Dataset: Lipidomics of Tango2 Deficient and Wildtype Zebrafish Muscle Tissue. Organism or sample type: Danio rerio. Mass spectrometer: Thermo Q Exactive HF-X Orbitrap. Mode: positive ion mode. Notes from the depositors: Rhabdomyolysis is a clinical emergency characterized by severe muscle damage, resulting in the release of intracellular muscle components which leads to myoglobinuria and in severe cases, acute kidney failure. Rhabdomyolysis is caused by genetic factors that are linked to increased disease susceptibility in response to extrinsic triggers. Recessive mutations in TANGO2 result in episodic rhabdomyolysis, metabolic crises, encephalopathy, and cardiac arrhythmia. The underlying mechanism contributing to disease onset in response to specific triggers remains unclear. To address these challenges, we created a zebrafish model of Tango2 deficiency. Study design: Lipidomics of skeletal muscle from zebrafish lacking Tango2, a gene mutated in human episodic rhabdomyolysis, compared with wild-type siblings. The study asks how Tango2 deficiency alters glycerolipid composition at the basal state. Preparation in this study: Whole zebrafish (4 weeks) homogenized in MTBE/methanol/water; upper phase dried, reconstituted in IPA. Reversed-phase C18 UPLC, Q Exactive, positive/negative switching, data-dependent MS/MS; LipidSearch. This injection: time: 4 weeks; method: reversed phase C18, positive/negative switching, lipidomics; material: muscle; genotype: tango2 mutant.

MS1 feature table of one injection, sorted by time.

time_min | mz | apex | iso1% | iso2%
1.37 | 499.2311 | 5.3e6 | 24 | -
1.37 | 713.4210 | 4.5e6 | 49 | -
1.37 | 399.1777 | 3.6e6 | - | -
1.39 | 441.1309 | 2.2e7 | 27 | 8
1.39 | 414.2152 | 9.1e6 | 21 | -
1.39 | 518.2750 | 6.2e6 | 36 | -
1.42 | 811.3086 | 5.0e6 | 48 | -
1.44 | 409.1621 | 3.8e7 | 25 | 3
1.44 | 404.2066 | 2.1e7 | 25 | -
1.44 | 267.1226 | 7.4e6 | 13 | -
1.46 | 376.2595 | 2.2e7 | 21 | 3
1.51 | 588.3662 | 4.8e6 | 28 | -
1.56 | 488.2773 | 4.2e6 | 30 | -
1.68 | 387.1931 | 3.8e7 | 21 | 3
1.68 | 331.1305 | 1.4e7 | 19 | -
1.68 | 425.1494 | 1.3e7 | 23 | 5
1.68 | 409.1754 | 5.6e6 | 23 | -
1.70 | 362.3265 | 8.0e6 | 21 | -
1.70 | 559.1732 | 4.3e6 | 34 | -
1.70 | 490.2933 | 4.0e6 | - | -
1.70 | 327.0780 | 3.8e6 | 22 | -
1.72 | 850.5431 | 9.2e6 | 46 | 15
1.72 | 240.2322 | 9.2e6 | 16 | -
1.72 | 272.2584 | 4.1e6 | 17 | -
1.77 | 539.2419 | 4.6e6 | - | -
1.80 | 538.2907 | 1.3e7 | 29 | 5
1.80 | 554.2646 | 1.2e7 | 27 | 10
1.80 | 327.3370 | 7.9e6 | - | -
1.80 | 304.2999 | 6.0e6 | 24 | -
1.82 | 385.3176 | 5.3e6 | 23 | -
1.82 | 504.3084 | 4.5e6 | - | -
1.89 | 537.2254 | 1.2e7 | - | -
1.93 | 492.3085 | 6.9e6 | 31 | -
1.93 | 371.1981 | 3.9e6 | 20 | -
1.98 | 538.2288 | 4.4e6 | - | -
1.98 | 446.3264 | 4.0e6 | - | -
2.00 | 580.2801 | 3.1e7 | 32 | 12
2.00 | 1083.6417 | 6.6e6 | 56 | -
2.00 | 548.3323 | 6.4e6 | - | -
2.00 | 505.2331 | 5.7e6 | 28 | -
